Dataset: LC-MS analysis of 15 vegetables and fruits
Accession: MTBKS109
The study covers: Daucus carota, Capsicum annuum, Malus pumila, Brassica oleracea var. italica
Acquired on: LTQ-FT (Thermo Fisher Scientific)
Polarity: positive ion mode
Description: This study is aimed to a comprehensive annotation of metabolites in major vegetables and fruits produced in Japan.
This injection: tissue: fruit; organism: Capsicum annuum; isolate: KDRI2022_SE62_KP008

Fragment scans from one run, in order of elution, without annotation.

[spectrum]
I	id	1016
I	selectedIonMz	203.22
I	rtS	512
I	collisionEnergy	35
m/z,INTENSITY
112.00,10
128.95,100

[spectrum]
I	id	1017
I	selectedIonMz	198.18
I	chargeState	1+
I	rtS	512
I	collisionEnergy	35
m/z,INTENSITY
66.84,20
68.90,51
71.88,18
78.90,22
80.82,52
82.32,21
82.94,94
85.93,21
92.83,41
94.95,62
96.94,100
99.94,40
106.97,60
110.95,50
114.00,34
120.95,74
124.90,32
128.00,31
142.15,16
156.19,27
163.07,15
180.05,43

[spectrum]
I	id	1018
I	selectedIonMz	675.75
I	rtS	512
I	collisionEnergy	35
m/z,INTENSITY
197.18,13
368.40,40
514.69,21
541.13,8
566.06,25
575.63,7
584.77,24
631.37,55
657.01,100

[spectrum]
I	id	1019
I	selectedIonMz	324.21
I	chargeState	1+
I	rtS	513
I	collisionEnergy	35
m/z,INTENSITY
212.00,2
213.00,2
268.14,33
269.16,100
307.28,2

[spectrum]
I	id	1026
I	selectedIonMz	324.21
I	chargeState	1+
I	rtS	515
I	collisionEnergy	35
m/z,INTENSITY
212.08,3
268.13,100

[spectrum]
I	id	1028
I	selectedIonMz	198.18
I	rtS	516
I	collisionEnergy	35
m/z,INTENSITY
68.91,38
71.93,21
78.93,29
80.88,49
82.84,100
85.84,18
92.86,41
94.94,60
96.86,97
99.84,31
106.95,41
110.99,34
113.93,27
120.99,40
124.94,16
128.06,29
135.07,18
138.99,18
156.14,13
156.93,11
180.14,21
181.12,12

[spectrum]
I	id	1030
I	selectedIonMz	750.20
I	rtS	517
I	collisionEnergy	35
m/z,INTENSITY
447.86,54
652.25,64
717.96,100
723.08,59

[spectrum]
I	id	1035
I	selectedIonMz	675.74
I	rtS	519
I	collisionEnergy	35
m/z,INTENSITY
254.30,46
618.97,67
639.75,30
656.90,100
660.83,82

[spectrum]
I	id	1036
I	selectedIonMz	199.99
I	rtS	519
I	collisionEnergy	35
m/z,INTENSITY
158.88,100
176.49,4
181.86,7

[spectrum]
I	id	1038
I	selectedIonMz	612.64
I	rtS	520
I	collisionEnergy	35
m/z,INTENSITY
210.88,14
283.11,25
288.24,19
305.36,51
356.83,46
395.93,31
463.31,76
515.31,13
566.50,100
567.25,41
570.59,20
594.10,58
596.08,28
612.41,55

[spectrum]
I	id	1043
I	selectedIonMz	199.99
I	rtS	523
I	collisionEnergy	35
m/z,INTENSITY
82.08,2
97.91,2
107.47,3
122.05,2
153.96,2
158.81,100
176.52,3
181.57,3
182.22,7

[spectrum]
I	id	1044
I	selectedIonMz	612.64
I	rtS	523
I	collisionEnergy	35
m/z,INTENSITY
268.12,100
336.92,58
357.03,20
484.31,32
519.15,39
566.50,60
574.06,61
574.89,34
594.11,67
595.67,29
596.30,22

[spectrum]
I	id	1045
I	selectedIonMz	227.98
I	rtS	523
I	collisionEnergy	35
m/z,INTENSITY
169.19,2
181.96,3
186.84,100
209.06,5
210.07,7

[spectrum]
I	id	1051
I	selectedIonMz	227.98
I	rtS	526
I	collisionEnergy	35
m/z,INTENSITY
186.94,100
200.01,2
209.13,2
210.10,5
211.20,2

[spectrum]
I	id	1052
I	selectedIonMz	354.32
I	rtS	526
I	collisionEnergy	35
m/z,INTENSITY
110.91,11
112.89,2
128.93,3
146.15,14
149.09,4
181.09,3
256.15,8
257.04,5
266.96,2
271.91,3
288.24,3
292.15,3
295.21,18
308.14,10
309.43,12
310.88,4
313.17,100
325.92,2
331.18,61
336.09,6
339.31,5

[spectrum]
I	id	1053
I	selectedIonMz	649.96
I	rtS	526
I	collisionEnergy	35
m/z,INTENSITY
295.58,17
307.17,37
504.05,42
602.17,23
613.32,80
615.01,28
631.18,100

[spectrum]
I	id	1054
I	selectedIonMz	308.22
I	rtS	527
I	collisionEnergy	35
m/z,INTENSITY
112.01,7
129.08,12
146.09,10
153.09,6
170.14,7
178.99,4
184.16,4
185.12,22
188.15,15
202.98,12
206.07,4
216.06,7
221.21,9
234.20,31
236.21,4
239.30,19
254.29,8
262.17,9
266.56,5
272.19,88
290.21,100
291.23,9

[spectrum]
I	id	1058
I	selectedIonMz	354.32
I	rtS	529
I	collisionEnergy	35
m/z,INTENSITY
129.01,4
134.77,3
146.10,13
180.09,3
197.21,3
220.21,4
262.16,8
264.06,3
266.99,9
288.95,4
290.09,4
294.94,5
295.57,12
307.99,3
313.14,100
323.71,2
325.94,3
330.91,58
336.23,14
337.30,3
345.23,3

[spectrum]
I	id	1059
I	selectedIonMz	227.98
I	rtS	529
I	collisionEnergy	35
m/z,INTENSITY
169.10,3
182.11,3
186.92,100
200.07,3
210.12,3

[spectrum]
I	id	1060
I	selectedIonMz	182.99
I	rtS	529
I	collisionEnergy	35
m/z,INTENSITY
141.78,100
164.93,2

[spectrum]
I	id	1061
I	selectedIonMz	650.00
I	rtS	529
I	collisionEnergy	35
m/z,INTENSITY
451.45,72
603.02,44
619.92,63
621.27,48
621.98,100
631.42,87
650.38,53

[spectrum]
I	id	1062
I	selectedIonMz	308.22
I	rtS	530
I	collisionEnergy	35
m/z,INTENSITY
111.80,5
129.01,15
141.04,3
145.98,6
153.00,5
170.19,9
185.07,13
188.11,17
203.02,13
216.15,15
218.90,4
221.15,10
234.17,43
239.22,14
254.22,9
262.07,6
267.19,6
272.13,84
290.16,100
291.12,6
298.67,4
301.87,4

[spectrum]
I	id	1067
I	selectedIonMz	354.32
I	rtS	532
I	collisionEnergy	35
m/z,INTENSITY
110.92,2
116.88,2
129.00,8
146.11,32
159.23,2
197.90,4
201.41,6
246.05,13
257.13,6
261.11,3
261.95,5
267.10,9
283.24,2
293.20,2
295.09,26
308.15,4
309.43,10
313.22,100
331.11,76
336.24,9
345.25,8

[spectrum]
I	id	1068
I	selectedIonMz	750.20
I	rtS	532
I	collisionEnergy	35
m/z,INTENSITY
309.21,44
546.84,68
685.92,100
712.16,57
732.57,26

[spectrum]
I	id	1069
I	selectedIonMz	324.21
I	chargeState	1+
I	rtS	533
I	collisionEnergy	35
m/z,INTENSITY
213.03,2
268.19,35
269.14,100
306.97,3

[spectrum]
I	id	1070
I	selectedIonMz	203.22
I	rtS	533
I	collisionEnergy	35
m/z,INTENSITY
111.97,10
128.97,100

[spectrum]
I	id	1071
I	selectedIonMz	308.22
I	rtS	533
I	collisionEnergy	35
m/z,INTENSITY
111.95,2
129.04,13
146.18,5
153.16,4
154.99,3
170.10,14
182.02,4
184.30,2
184.97,13
188.13,7
203.11,19
216.02,12
219.18,4
221.12,4
234.14,23
239.10,11
254.24,13
261.43,3
262.18,6
272.12,65
290.17,100
291.13,7

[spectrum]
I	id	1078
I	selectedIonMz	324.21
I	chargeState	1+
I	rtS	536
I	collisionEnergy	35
m/z,INTENSITY
211.98,3
268.12,100

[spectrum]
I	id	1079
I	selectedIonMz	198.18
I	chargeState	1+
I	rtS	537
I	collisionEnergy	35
m/z,INTENSITY
66.81,18
68.91,35
71.84,13
78.90,18
80.87,45
82.87,79
85.81,14
92.86,35
94.87,39
96.97,100
99.95,30
106.94,52
108.97,13
110.94,24
114.00,22
120.92,42
124.94,21
128.04,22
135.05,18
156.08,16
163.14,13
180.01,38

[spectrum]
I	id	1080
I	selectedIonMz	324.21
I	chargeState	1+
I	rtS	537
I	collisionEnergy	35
m/z,INTENSITY
212.12,2
213.06,3
268.17,28
269.16,100

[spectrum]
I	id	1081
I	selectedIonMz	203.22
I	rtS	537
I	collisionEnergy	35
m/z,INTENSITY
111.92,9
128.96,100
186.12,2
194.04,4

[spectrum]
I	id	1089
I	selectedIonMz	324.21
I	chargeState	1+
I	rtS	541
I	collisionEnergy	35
m/z,INTENSITY
212.03,3
268.11,100

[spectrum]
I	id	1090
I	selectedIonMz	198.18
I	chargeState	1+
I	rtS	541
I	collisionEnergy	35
m/z,INTENSITY
66.91,20
68.88,47
71.90,25
78.96,21
80.81,50
82.90,100
85.95,20
92.88,42
94.92,58
96.86,100
99.95,34
106.97,56
108.99,17
111.01,33
113.94,36
120.92,48
125.05,24
128.01,29
135.02,18
156.10,15
163.10,15
180.09,31

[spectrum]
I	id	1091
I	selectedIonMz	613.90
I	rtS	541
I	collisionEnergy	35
m/z,INTENSITY
337.29,21
355.11,27
356.09,44
367.12,19
372.99,10
415.33,39
422.27,83
480.88,46
508.68,40
567.89,82
579.55,51
595.60,100
596.21,11
607.84,30

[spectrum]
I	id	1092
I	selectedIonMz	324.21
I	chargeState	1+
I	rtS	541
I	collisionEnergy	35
m/z,INTENSITY
212.95,3
268.09,37
269.11,100
283.06,2

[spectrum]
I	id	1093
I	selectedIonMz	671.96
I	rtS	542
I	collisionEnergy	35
m/z,INTENSITY
505.34,85
509.41,71
512.67,39
513.42,39
568.14,100
625.54,21
643.19,35
654.26,80
654.90,19

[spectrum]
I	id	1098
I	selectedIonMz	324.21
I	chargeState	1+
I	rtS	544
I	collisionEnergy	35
m/z,INTENSITY
212.05,3
268.14,100

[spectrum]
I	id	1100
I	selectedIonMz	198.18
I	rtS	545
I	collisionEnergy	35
m/z,INTENSITY
66.89,15
68.81,44
71.05,21
78.91,26
80.88,38
82.90,100
85.79,17
92.97,40
94.95,45
96.93,85
99.91,36
106.95,43
110.87,29
114.03,29
120.99,59
124.90,17
128.06,22
135.04,18
139.05,16
142.17,16
156.08,15
180.08,34

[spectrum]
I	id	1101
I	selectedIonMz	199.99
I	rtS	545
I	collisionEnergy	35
m/z,INTENSITY
97.99,2
122.04,4
158.89,100
182.05,8
190.85,7

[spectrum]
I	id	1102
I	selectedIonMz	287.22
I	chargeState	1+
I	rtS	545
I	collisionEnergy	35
m/z,INTENSITY
96.85,6
109.03,7
148.88,7
158.93,7
177.08,6
186.99,11
196.93,9
199.08,12
207.04,10
222.99,13
224.94,26
227.28,6
229.24,15
240.93,13
242.09,7
243.09,19
245.39,30
259.05,34
269.12,100
271.58,11
279.55,6
281.10,8

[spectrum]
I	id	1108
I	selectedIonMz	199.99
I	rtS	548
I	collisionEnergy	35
m/z,INTENSITY
83.93,2
121.99,3
128.95,2
153.94,2
158.91,100
171.89,3
181.96,8
190.71,2
194.10,2

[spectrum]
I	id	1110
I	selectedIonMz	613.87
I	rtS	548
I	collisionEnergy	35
m/z,INTENSITY
232.87,25
268.98,66
358.29,56
375.16,26
415.57,23
455.27,10
498.31,39
507.41,62
539.98,74
555.65,28
585.99,24
595.24,100

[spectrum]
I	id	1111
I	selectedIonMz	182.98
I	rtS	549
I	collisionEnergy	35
m/z,INTENSITY
141.76,100
159.77,2
164.99,2

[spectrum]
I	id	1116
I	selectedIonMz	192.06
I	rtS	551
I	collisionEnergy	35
m/z,INTENSITY
84.02,6
84.75,4
118.88,28
134.88,4
135.80,14
145.90,15
146.98,8
148.03,3
149.89,20
150.92,100
156.08,14
162.03,5
164.06,30
168.83,6
171.20,38
173.97,38
175.08,5
176.86,4
180.11,14
182.95,5
186.12,6
192.08,3

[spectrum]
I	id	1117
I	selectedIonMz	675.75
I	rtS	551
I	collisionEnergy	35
m/z,INTENSITY
420.23,10
429.25,36
484.05,15
545.04,44
547.52,41
561.14,25
601.70,12
629.10,68
630.45,29
657.95,80
670.81,100
676.07,41

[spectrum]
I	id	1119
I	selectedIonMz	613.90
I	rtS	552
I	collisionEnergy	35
m/z,INTENSITY
176.95,20
291.12,32
298.54,38
305.45,26
306.24,20
389.82,11
410.19,30
435.31,12
500.10,45
541.11,14
556.18,65
567.76,70
568.52,51
569.87,14
585.72,42
595.79,16
597.07,36
603.80,14
614.17,100

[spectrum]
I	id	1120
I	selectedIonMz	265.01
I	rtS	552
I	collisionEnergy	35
m/z,INTENSITY
223.86,100
241.72,18

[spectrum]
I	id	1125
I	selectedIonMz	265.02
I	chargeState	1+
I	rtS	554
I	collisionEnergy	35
m/z,INTENSITY
223.87,100
241.74,18

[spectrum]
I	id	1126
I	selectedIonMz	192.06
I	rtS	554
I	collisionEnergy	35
m/z,INTENSITY
106.09,7
108.77,4
118.81,30
123.64,8
132.98,9
134.78,5
135.88,21
145.83,14
147.78,8
150.20,34
150.89,100
156.11,67
157.59,6
164.05,32
169.00,28
170.90,40
171.60,28
173.87,37
176.87,9
180.42,25
182.96,13
185.53,20

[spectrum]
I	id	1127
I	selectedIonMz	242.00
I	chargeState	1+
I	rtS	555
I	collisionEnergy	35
m/z,INTENSITY
182.85,16
195.88,7
199.80,2
200.93,27
214.08,3
218.77,3
223.82,100
241.67,10

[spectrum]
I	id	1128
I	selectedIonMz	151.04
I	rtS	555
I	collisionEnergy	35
m/z,INTENSITY
109.84,100
127.78,6

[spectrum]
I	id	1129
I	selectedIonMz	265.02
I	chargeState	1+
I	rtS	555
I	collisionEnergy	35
m/z,INTENSITY
223.85,8
224.87,100
242.63,20

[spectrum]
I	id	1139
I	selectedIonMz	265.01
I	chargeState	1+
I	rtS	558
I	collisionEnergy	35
m/z,INTENSITY
223.85,100
241.68,18

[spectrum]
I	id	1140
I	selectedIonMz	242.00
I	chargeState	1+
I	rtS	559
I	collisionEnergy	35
m/z,INTENSITY
182.83,42
195.88,19
200.12,3
200.86,47
213.94,7
218.93,4
223.87,100
241.80,7

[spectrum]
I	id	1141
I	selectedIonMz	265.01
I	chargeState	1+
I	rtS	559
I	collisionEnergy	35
m/z,INTENSITY
224.08,13
224.86,100
242.15,5
242.90,16

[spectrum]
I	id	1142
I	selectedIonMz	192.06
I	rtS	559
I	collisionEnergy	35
m/z,INTENSITY
83.86,8
98.08,9
109.06,18
118.98,29
123.65,11
129.81,7
132.15,27
145.88,36
147.95,28
149.25,28
150.99,100
155.98,65
162.86,9
164.06,73
171.32,36
174.08,63
177.90,9
179.87,48
183.19,44
183.90,14
185.74,14
192.01,36

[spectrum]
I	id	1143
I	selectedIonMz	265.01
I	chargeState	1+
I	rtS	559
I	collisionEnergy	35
m/z,INTENSITY
225.81,100
243.16,3
243.85,17

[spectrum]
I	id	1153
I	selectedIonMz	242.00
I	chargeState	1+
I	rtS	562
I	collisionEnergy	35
m/z,INTENSITY
182.96,25
195.99,16
200.81,33
213.92,4
218.81,5
223.91,100
241.81,9

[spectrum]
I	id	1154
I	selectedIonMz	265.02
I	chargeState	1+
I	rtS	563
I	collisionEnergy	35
m/z,INTENSITY
225.80,100
243.22,3
243.85,16

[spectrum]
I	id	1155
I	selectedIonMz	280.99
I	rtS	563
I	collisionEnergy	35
m/z,INTENSITY
145.03,2
225.11,2
235.09,8
236.89,7
239.20,4
239.82,26
249.09,6
252.07,3
252.98,8
258.17,3
260.48,2
262.97,10
264.94,100
265.96,3
268.84,3
272.53,3
